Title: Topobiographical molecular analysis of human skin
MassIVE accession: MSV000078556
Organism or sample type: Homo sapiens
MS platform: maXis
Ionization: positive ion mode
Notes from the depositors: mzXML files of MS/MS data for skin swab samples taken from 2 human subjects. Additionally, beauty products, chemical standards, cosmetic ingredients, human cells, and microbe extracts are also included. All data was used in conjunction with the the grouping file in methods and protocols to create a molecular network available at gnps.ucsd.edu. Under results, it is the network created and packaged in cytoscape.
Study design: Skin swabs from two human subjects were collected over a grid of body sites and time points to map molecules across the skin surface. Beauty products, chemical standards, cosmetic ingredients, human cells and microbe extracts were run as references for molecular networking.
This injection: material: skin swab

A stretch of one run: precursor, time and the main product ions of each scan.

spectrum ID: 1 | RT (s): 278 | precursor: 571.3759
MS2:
133.0862;27
142.0913;4
143.0646;5
146.0854;5
171.1374;100
172.1414;10
173.1466;5
175.0983;4
177.1113;7
221.1358;13
233.1374;14
239.1572;11
257.9043;4
271.1945;4
277.1677;6
283.1719;6
289.1984;7
493.8623;4
501.2549;4
505.2970;4
513.4803;5
571.3683;27

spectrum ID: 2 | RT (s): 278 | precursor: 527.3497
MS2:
133.0848;13
134.0884;4
145.0849;9
147.0899;3
161.1045;4
171.1374;100
172.1411;11
189.1115;6
195.1239;7
215.1824;4
234.1366;3
240.0509;3
245.1759;5
251.1503;6
254.1315;3
271.1940;3
295.1624;3
337.1395;3
365.2374;3
377.2516;3
484.2075;3
527.3434;21

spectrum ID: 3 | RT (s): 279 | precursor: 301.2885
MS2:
109.1024;5
125.0974;4
130.0872;4
175.9729;4
180.0125;5
215.0396;5
240.0140;6
240.2324;100
241.2335;19
258.2511;8
258.9655;5
283.1754;5
299.3050;3
301.2850;37

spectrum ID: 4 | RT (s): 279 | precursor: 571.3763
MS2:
101.0596;8
102.0696;5
133.0860;16
134.0870;5
166.0878;5
171.1373;100
172.1419;21
177.1120;11
189.1084;10
233.1384;7
245.1791;8
265.1771;5
271.1938;6
321.2154;5
333.2284;7
339.1907;5
351.2361;5
412.3965;5
510.0084;5
527.2766;5
527.3347;7
571.3693;28

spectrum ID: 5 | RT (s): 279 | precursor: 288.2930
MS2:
106.0862;7
142.9505;8
166.8914;7
211.9806;9
226.9553;7
240.2310;8
241.2365;20
242.2362;12
285.2873;8
286.2918;59
288.2895;100

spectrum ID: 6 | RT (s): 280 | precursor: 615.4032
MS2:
102.0676;4
117.0877;5
133.0860;23
146.0924;6
171.1382;100
172.1413;22
175.0938;4
177.1097;13
189.1128;4
190.1185;4
220.8095;4
221.1381;18
233.1415;9
239.1485;4
252.1777;4
277.1678;4
283.1669;4
297.7750;4
303.2112;4
427.2590;4
549.3229;9
615.3979;27

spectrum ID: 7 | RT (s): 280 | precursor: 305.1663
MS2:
97.9916;49
131.0732;54
147.0369;51
163.0306;56
171.1371;100
173.1308;56
175.0270;62
202.0467;49
207.9675;49
219.0550;36
223.1674;62
233.0729;51
237.0658;51
238.8818;49
245.0826;56
246.0733;56
263.0839;85
264.0758;33
282.1057;56
285.2836;51
289.1460;69
303.2820;56

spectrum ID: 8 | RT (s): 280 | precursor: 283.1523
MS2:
109.1045;6
137.1325;6
139.1186;7
145.0116;6
145.0452;7
149.0083;7
171.1386;10
181.0409;6
183.1760;7
189.0402;6
189.0812;13
219.0550;11
220.0953;7
223.0902;7
239.0663;6
240.2311;99
241.2380;12
263.0803;11
265.2502;8
267.0484;7
267.1881;9
283.1486;100

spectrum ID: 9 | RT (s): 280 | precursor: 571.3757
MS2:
127.0776;4
133.0849;21
145.0867;25
146.0886;5
155.0976;4
158.8163;4
171.1387;100
172.1410;16
173.1459;8
177.1123;11
189.1120;10
195.1184;6
215.1688;6
233.1372;11
243.1443;6
265.1641;5
271.1880;8
289.1978;4
421.2735;4
505.3044;6
522.2758;4
571.3680;28

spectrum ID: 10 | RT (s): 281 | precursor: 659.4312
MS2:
116.8547;8
124.0833;9
133.0866;18
146.0964;10
155.0975;9
169.0016;8
171.1384;100
172.1379;18
177.1141;19
199.1296;8
210.1206;7
221.1402;11
233.1378;12
238.1266;8
239.1531;7
265.1645;12
267.1850;7
321.1926;11
328.2085;11
361.8336;8
461.7686;9
527.3452;10

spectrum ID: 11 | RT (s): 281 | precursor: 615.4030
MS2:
101.0619;7
111.0716;7
127.1135;8
133.0861;33
136.0961;7
145.0911;15
171.1373;100
172.1417;16
177.1115;25
189.1101;28
221.1397;11
235.8007;8
239.1515;7
263.1350;6
265.1739;10
271.1892;11
339.1963;7
422.3067;6
527.3384;9
549.3224;13
571.3704;9
608.3547;7

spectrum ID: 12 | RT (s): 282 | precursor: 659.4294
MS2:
133.0852;74
146.0938;24
155.0968;17
171.1373;100
172.1375;21
177.1112;37
189.1096;13
190.1135;17
215.1269;9
233.0689;9
265.1637;9
327.2021;11
374.2323;10
504.9561;11
546.2853;9
576.0527;9
589.6600;9
593.3501;28
615.3895;9
646.3447;9
656.3430;10
659.4196;50

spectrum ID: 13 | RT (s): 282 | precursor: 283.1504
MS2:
95.0869;15
97.9895;17
135.1190;11
145.0547;16
147.1188;11
163.0280;21
169.1255;11
171.1275;11
173.1501;11
176.0730;14
183.1760;25
189.0401;10
207.0589;13
211.1014;12
217.0368;11
240.2316;93
252.9980;11
265.9351;11
271.0692;19
278.1326;13
281.0880;20
283.1474;100

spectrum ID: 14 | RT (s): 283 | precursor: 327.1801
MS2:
167.0660;28
171.1374;55
176.0730;20
197.0783;24
198.0815;21
201.0333;21
211.0899;23
219.0502;21
224.1960;21
233.1073;49
251.0789;33
263.0895;25
264.1096;23
264.9082;23
267.2679;61
271.0266;23
285.2779;100
286.2855;24
289.0951;33
292.3516;32
304.9326;22
307.1115;36

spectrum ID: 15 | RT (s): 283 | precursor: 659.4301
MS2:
124.0809;7
133.0851;38
134.0896;11
145.0863;7
171.1001;10
171.1369;100
172.1430;17
177.1129;12
189.1102;13
219.1227;12
221.1378;13
233.1383;10
234.1402;13
239.1491;15
271.1924;11
278.1702;10
296.1887;8
383.2188;13
429.1774;10
483.3081;8
593.3474;15
659.4213;73

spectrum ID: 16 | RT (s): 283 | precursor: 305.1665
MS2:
113.0667;11
139.1067;9
154.0584;7
163.0228;8
171.1391;11
175.0693;7
187.0254;7
198.0843;10
207.0652;10
219.0581;9
220.0969;8
233.0604;6
237.0691;8
242.1084;9
251.0789;8
263.0818;8
265.0714;8
266.9832;9
281.8685;8
287.2344;8
305.1629;100

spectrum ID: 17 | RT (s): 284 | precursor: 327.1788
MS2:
145.0262;8
154.0646;8
157.0177;8
165.8607;7
171.1383;13
183.1095;9
189.0735;7
220.0954;8
222.1027;7
247.2477;8
255.1217;8
264.1230;8
264.1553;9
267.2693;12
277.0896;10
285.2775;18
286.2822;10
288.0577;9
304.9332;8
307.1144;9
325.1616;8
327.1740;100

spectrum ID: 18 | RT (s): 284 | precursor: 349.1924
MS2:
127.1126;7
159.0471;9
171.1368;17
174.0767;8
181.0759;7
189.0431;8
189.0812;9
198.0959;11
211.0957;7
218.0914;8
228.8434;7
242.1117;8
255.1248;10
263.0757;8
286.1369;6
289.1066;10
295.1736;7
303.9134;9
307.8565;9
316.7028;8
347.0091;7
349.1889;100

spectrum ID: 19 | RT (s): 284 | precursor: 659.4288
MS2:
124.0790;6
127.1109;6
133.0856;44
145.0886;10
146.0923;13
171.1379;100
172.1409;21
177.1132;17
189.1124;24
215.1241;7
221.1400;6
233.1366;12
251.1476;9
271.1875;9
295.1783;6
303.2214;7
333.2277;7
377.2505;6
383.2294;6
401.7313;6
483.3268;6
593.3613;6

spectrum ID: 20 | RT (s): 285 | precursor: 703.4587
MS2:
102.0697;9
109.0963;10
117.8347;11
133.0851;40
145.0850;16
155.1056;9
171.1375;100
172.1442;25
173.1440;9
177.1142;39
178.1139;13
189.1129;15
190.1134;9
203.1279;9
221.1382;28
233.1412;25
254.1445;9
265.1644;21
283.1800;12
318.1798;11
321.1997;9
458.7107;9

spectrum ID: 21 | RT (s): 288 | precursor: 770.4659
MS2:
133.0883;4
145.0882;4
146.0886;4
154.0891;4
172.1433;5
177.1109;6
236.1518;5
243.1535;6
266.1751;4
284.1732;4
329.1383;4
331.1938;5
365.2184;4
393.2208;5
405.7656;4
423.2222;4
429.1571;4
586.6226;4
625.3415;15
626.3514;5
671.6635;7
770.4585;100

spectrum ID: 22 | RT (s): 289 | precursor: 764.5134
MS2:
124.0794;19
127.1067;14
133.0870;39
161.1222;14
168.1033;16
171.0288;17
171.1376;99
177.1138;32
188.0356;17
210.1182;19
243.1567;30
309.2006;17
321.1964;15
323.2496;19
397.2390;19
631.0408;16
682.3978;15
730.4667;15
747.4703;100
748.4778;44
749.4779;25
757.4329;15

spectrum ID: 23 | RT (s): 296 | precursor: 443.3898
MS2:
109.1005;10
148.9818;7
167.9722;7
194.9744;10
256.9542;8
260.9854;7
293.2879;7
294.0102;8
320.2943;13
321.2976;13
322.2393;7
322.3083;16
338.2727;7
338.3116;19
340.3209;100
341.2365;7
341.3237;43
342.3294;11
382.2679;8
402.1420;8
423.3571;10
443.3852;67

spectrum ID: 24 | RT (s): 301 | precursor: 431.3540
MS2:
101.0378;3
198.9387;3
199.1631;3
223.9908;3
268.2620;100
269.2697;17
279.9160;3
298.8256;3
316.9040;3
327.2758;2
379.0709;4
393.2720;3

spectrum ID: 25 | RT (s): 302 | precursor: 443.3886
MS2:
112.0754;7
121.0993;5
151.9961;7
163.0738;7
294.9275;6
319.1840;8
320.2913;10
322.3102;10
327.8628;7
338.3074;11
339.3091;9
340.2774;7
340.3208;100
340.3817;6
341.3233;12
342.3188;7
361.1984;6
441.2147;5
441.3640;9
443.3822;72

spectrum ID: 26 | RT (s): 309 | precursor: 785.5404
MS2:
148.0562;1
167.1819;1
177.1062;1
211.2057;2
259.1193;2
268.2638;100
269.2661;13
270.2745;2
278.1794;1
342.4171;1
359.1310;1
366.7820;2
371.3270;51
372.1819;2
372.3314;27
373.3328;4
409.2805;2
410.3484;1
443.2584;2
575.9592;3
723.9211;1
783.4699;10

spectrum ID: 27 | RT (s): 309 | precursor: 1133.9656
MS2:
126.0525;11
268.2649;33
269.2699;10
290.2463;35
291.2475;8
335.3033;34
336.3046;10
390.2995;11
390.7999;5
393.3102;100
394.3121;24
395.3140;4
409.2768;10
512.3398;5
763.6289;83
764.6309;43
765.6364;13
945.7831;4
946.2818;4
946.7849;5
1131.4508;5
1132.4343;4

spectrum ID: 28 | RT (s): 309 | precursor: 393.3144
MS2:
108.0439;1
123.0667;1
126.0537;4
199.1690;3
206.1539;1
211.2029;2
214.1602;1
268.2260;1
268.2659;19
269.2684;3
270.2684;2
290.2448;3
291.2442;1
335.3047;10
336.3057;4
342.2626;1
349.3127;1
354.7701;1
390.3013;5
390.8002;8
391.2991;3
393.3089;100

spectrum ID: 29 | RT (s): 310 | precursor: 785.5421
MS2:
211.2059;7
212.2235;5
268.2627;100
269.2667;19
270.2677;4
271.2720;5
371.3259;67
372.2847;5
372.3295;23
373.3309;7
599.9438;4
783.4771;34
785.5441;5

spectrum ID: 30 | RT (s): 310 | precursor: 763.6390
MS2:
126.0527;6
268.2621;17
269.2662;4
290.2459;9
291.2484;2
327.3359;1
335.3041;9
336.3055;2
390.2997;3
390.8012;4
391.3007;2
393.3083;100
394.3121;25
395.3129;4
575.4506;2
575.9686;4
576.4698;2
760.6152;6
761.1199;6
761.5062;2
761.6220;3
763.6287;50

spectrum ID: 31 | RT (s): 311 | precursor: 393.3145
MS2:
126.0503;30
127.0547;8
199.1685;27
206.0735;8
211.2053;8
212.2176;8
267.0772;8
268.2627;100
269.2669;31
290.2196;8
290.2429;24
324.2184;9
335.3024;96
336.3064;17
340.2161;8
379.2654;12
379.8605;8
383.2982;15
384.2969;11
390.2951;39
390.8016;80
391.2981;41

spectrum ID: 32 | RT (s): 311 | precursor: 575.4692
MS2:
137.1416;5
199.1694;8
268.2631;100
269.2673;45
270.2741;7
390.3029;11
390.7932;8
391.3146;6
393.2951;8
394.3170;9
405.2092;9
409.2730;36
410.2727;13
427.2847;31
466.3245;7
512.3398;16
513.3377;8
568.4593;9
568.9575;9
569.4764;6
572.4003;7
573.9496;7

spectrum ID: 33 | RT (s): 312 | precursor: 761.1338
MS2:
126.0527;2
268.2628;9
269.2652;2
290.2433;12
291.2459;2
327.3357;3
335.3020;10
336.3042;1
349.3115;1
390.2999;3
390.7964;2
391.7983;1
393.3085;100
394.3108;21
395.3096;2
409.2793;2
575.4523;2
575.9576;1
576.4620;1
761.1230;6

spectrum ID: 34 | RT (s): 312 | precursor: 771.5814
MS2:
124.0876;12
126.0541;8
220.1717;7
268.2621;26
269.2663;8
308.2572;7
313.1880;6
335.3098;14
336.3064;9
393.3082;100
394.3121;39
395.3033;7
430.2489;8
514.3093;7
547.2755;7
617.6968;6
631.3050;7
647.4216;8
723.3851;9
760.4720;7
769.0882;12
769.6089;11

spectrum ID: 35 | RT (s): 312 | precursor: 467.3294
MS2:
133.0876;6
145.0867;7
155.1446;6
190.1158;5
199.1691;100
200.1741;10
243.1906;5
261.2032;8
263.0831;8
273.2147;6
274.2108;8
275.2099;5
317.2306;13
318.2396;11
361.2583;12
362.2680;6
385.2894;6
425.2366;8
428.8891;6
437.2507;6
463.2217;5
467.3329;6

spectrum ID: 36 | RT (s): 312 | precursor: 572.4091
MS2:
115.0051;3
119.0743;4
132.0788;3
133.0883;6
177.1139;4
189.1139;5
199.1692;100
200.1716;13
215.1269;3
265.1639;3
295.1778;3
310.9122;4
317.2303;4
326.2373;3
327.1984;3
361.2601;3
381.2997;3
405.2782;4
427.2878;5
555.3742;41
556.3815;8
557.3824;3

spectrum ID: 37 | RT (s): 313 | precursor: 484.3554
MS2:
133.0854;5
145.0862;10
163.0941;3
171.1406;3
189.1122;5
199.1689;100
200.1716;19
200.9376;3
207.1242;3
215.1416;4
232.1604;4
261.2082;4
273.2070;6
273.2308;3
313.1834;3
317.2315;14
361.2562;8
373.8019;3
401.2687;3
459.5069;3
467.3196;37
468.3286;10

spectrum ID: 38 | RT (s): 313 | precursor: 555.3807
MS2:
133.0837;6
173.0131;6
175.1036;8
177.1087;6
189.1089;6
199.1692;100
200.1746;14
201.1716;6
273.2045;6
278.0333;6
317.2334;11
331.2437;6
357.2155;6
361.2632;11
361.8523;6
372.7725;6
405.2808;9
495.0693;6
506.2779;6
517.5386;8
525.8303;6
555.3737;14

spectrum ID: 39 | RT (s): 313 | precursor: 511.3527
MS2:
145.0859;12
177.1094;6
189.1058;7
199.1702;100
200.1721;20
237.0723;7
268.2613;12
273.2078;7
299.2245;9
305.2281;6
313.1707;6
317.2688;8
353.0904;9
361.2596;11
362.2533;7
362.9727;7
373.0719;6
393.3127;9
434.4908;6
455.2662;8
466.2545;9
511.3548;17

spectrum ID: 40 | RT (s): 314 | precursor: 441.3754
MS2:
108.0831;6
136.9021;6
145.0835;6
155.1474;6
199.0089;6
199.1691;100
200.1732;13
208.1222;6
229.1711;7
238.1633;6
261.0460;6
269.2688;6
273.2014;6
274.1682;7
279.0088;6
338.3049;45
339.3110;17
340.3133;7
374.0249;8
398.2437;6
423.2941;13
424.3022;8

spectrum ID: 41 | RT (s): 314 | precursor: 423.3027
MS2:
155.1433;6
163.0941;7
177.1087;5
199.1700;100
199.2109;5
200.1693;16
201.1745;6
236.0968;7
270.2680;6
273.2033;11
274.2110;7
380.1518;7

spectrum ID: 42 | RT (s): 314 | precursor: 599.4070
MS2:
133.0890;15
145.0884;7
173.1519;7
178.1184;9
189.1117;6
195.1257;6
199.1693;100
200.1731;26
201.1633;12
287.2281;7
318.2330;7
361.2611;5
362.2768;6
393.3056;7
405.2882;7
434.2757;6
527.2632;7
554.2704;6
555.3756;13

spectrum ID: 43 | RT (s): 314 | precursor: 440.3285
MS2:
199.1693;100
200.1692;9
207.1206;5
209.9565;6
252.1484;6
261.2101;6
273.2113;10
294.2691;5
297.1066;5
317.2289;24
333.0710;5
338.3044;7
339.3154;4
340.3269;9
359.1009;6
368.8830;5
373.1913;5
375.9309;6
376.1931;5
418.2230;6
423.2959;19
424.2917;9

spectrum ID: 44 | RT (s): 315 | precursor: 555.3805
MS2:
133.0884;28
145.0847;9
179.1148;6
199.1690;100
200.1728;11
207.1270;7
233.1402;5
239.1433;5
299.2577;6
317.2273;13
339.1962;5
361.2427;6
393.3058;4
459.3027;7
470.3571;7
482.2719;7
546.8206;7
555.3731;29

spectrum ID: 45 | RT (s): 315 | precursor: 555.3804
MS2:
113.0584;2
120.9541;2
133.0854;10
145.0849;2
163.0941;2
172.1069;2
177.1126;4
189.1112;6
195.1203;2
199.1693;100
200.1732;22
201.1756;2
233.1408;3
273.2177;2
305.2304;2
317.2257;4
331.2503;2
346.2019;2
349.2634;2
449.3165;3
509.0930;2
555.3727;17

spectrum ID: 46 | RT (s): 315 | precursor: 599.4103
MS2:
133.0886;10
145.0883;4
151.1003;4
177.1106;5
189.1106;6
191.0932;5
199.1701;100
200.1765;13
221.1347;7
233.1398;5
239.1536;10
284.1934;5
295.1563;5
301.1812;5
301.2433;5
311.1299;6
312.1372;6
313.1391;5
331.2446;7
449.3247;5
556.3925;5
595.3322;5

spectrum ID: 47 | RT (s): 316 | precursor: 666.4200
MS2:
130.9650;20
148.9743;12
153.9559;12
156.0226;15
177.1088;15
200.1762;11
211.9300;18
240.1157;27
251.1296;19
261.1328;12
303.1372;13
314.9077;16
378.1254;11
380.1161;19
383.1425;11
403.1477;19
494.2656;17
543.0100;12
563.3075;12
565.3117;22
663.4829;11
666.4124;100

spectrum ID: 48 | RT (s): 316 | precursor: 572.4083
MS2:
95.0888;3
120.9568;8
133.0850;4
145.0879;10
177.1033;3
177.1219;2
189.1084;5
199.1696;100
200.1736;11
239.1614;3
289.1447;25
290.1517;7
295.1767;4
311.1260;4
362.2619;3
407.2084;3
555.2858;3
555.3726;49
555.4412;3
556.3760;21
557.3710;4
572.4000;21

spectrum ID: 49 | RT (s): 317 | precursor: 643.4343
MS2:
95.0830;2
101.0602;2
102.0113;2
133.0860;6
137.1324;2
145.0862;2
177.1122;6
189.1079;4
195.1254;3
199.1696;100
200.1713;14
201.1752;3
216.9182;2
221.1397;4
233.1413;7
239.1508;6
243.2018;3
277.1655;3
283.1718;4
296.1714;2
425.7206;2
643.4277;21

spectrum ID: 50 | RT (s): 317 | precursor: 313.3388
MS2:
142.9365;8
149.0609;26
212.2039;8
268.2617;100
269.2646;26
311.1224;23

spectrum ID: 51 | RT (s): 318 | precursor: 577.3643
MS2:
133.0792;11
142.9410;9
199.1701;18
200.1745;17
201.1828;9
216.1283;11
273.1320;10
288.2226;10
289.1454;9
291.1407;9
309.2249;9
311.1248;100
312.1281;15
313.1093;9
379.1965;7
405.2075;29
406.2101;12
495.3985;10
533.3610;9
557.3699;20
573.4027;12
574.4009;13

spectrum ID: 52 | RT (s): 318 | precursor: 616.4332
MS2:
101.0618;5
102.0154;7
133.0858;7
145.0892;10
168.1007;4
171.1015;4
189.1134;8
195.1197;7
199.1689;100
200.1704;22
215.1299;5
231.1254;4
299.2158;7
305.2418;5
311.1310;10
555.3721;5
599.3976;84
600.4037;33
601.0063;4
601.4046;7
602.4304;5
616.4253;59

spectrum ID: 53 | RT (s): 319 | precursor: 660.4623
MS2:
95.0879;6
124.0787;3
127.0707;3
133.0848;12
155.1445;5
171.1014;4
177.1172;6
189.1170;5
199.1683;100
200.1715;21
201.1817;4
222.1407;3
295.1727;4
299.2242;5
339.2050;4
360.4050;3
361.2610;5
493.2634;4
643.4264;71
644.4299;27
645.4349;11
660.4537;63

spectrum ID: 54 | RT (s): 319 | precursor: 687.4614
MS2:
133.0852;9
135.0935;4
145.0898;7
178.1128;4
189.1102;10
199.1684;100
200.1712;21
201.1742;4
217.1465;4
221.1373;6
233.1365;8
265.1703;4
277.1641;8
284.1763;4
299.2111;4
321.1845;6
327.2039;4
331.2443;10
420.2577;4
427.2500;4
431.2994;4
482.3496;4

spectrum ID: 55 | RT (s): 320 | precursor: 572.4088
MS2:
120.9573;7
133.0863;7
145.0871;8
177.1124;4
189.1106;6
199.1688;100
200.1724;14
287.2264;3
289.1443;23
290.1458;9
299.2184;3
311.1204;3
317.2379;4
349.2694;3
361.2553;3
393.2914;3
449.3065;6
511.3524;3
555.3744;81
556.3765;33
557.3784;7
572.4015;25

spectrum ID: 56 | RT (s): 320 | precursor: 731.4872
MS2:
133.0849;20
145.0849;5
171.0988;7
175.0981;8
177.1101;20
189.1118;10
199.1700;100
200.1727;15
221.1406;6
223.1523;6
233.1328;13
239.1472;6
265.1680;7
273.1713;6
277.1659;10
283.1719;4
309.1913;8
331.2382;5
383.2315;8
731.4784;45

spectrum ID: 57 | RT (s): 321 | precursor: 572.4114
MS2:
120.9554;8
133.0855;7
145.0880;7
163.1008;4
177.1113;6
189.1110;13
195.1225;4
199.1693;100
200.1727;17
201.1738;5
215.1286;4
277.1611;4
289.1451;51
290.1480;11
307.1484;4
331.2488;4
343.2486;4
375.2812;5
449.3088;3
555.3716;93
556.3799;24
557.3817;8

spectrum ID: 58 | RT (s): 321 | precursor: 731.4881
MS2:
133.0856;24
145.0889;10
146.0909;8
177.1146;20
189.1120;17
199.1678;100
200.1732;17
219.1257;7
221.1386;14
233.1402;22
244.2180;8
261.2033;7
277.1605;8
295.1749;10
300.2260;8
303.1855;7
325.2578;7
332.2474;9
343.2399;15
344.2512;7
375.2908;7
435.2700;7

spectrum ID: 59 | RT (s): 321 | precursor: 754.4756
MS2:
133.0815;5
142.0604;5
145.0786;5
198.9752;4
199.1671;4
200.1698;6
201.1771;5
289.1447;5
345.1874;5
473.7950;5
581.3157;9
582.3034;11
583.3334;6
584.3038;5
691.4484;4
710.2485;5
719.3111;5
734.4963;6
749.5193;4
750.4965;6
751.5095;4
754.4653;100

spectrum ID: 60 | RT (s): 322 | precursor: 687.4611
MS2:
133.0863;10
145.0840;7
171.1067;4
177.1118;12
189.1104;11
199.1693;100
200.1720;18
201.1749;4
207.1253;4
231.1224;4
233.1407;14
234.1518;3
277.1660;3
283.1819;4
287.2257;4
331.2477;7
332.2472;4
338.1149;3
349.2573;5
405.2816;4
427.2550;4
449.3097;4

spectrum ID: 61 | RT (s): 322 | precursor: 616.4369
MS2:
133.0858;5
145.0861;3
177.1113;5
178.1262;4
189.1113;4
199.1692;100
200.1731;14
201.1681;3
222.1409;3
243.1926;4
295.1852;4
311.1263;6
331.2552;3
332.2508;3
340.2019;3
349.2655;4
393.2793;3
393.3194;3
450.3179;5
599.4000;91
600.4025;24
601.4056;8

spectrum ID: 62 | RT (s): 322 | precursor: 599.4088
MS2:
133.0857;12
143.0742;3
144.9350;3
145.0851;4
146.0958;3
177.1115;9
189.1126;7
191.1316;4
199.1689;100
200.1719;24
201.1754;6
221.1392;5
233.1382;5
265.1641;3
277.1753;4
311.1356;4
317.2346;5
349.2586;4
361.2578;7
446.2768;3
449.3147;7
599.4016;19

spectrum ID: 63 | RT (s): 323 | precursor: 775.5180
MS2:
131.0731;7
133.0870;25
134.0511;6
145.0848;9
177.1140;20
189.1101;13
195.1183;7
199.1687;100
200.1740;21
201.1812;7
216.1295;7
233.1347;11
234.1395;7
243.1925;7
283.1718;7
287.1974;8
311.1227;7
343.2522;8
393.2877;8
607.0602;8
731.4775;7
732.4738;10
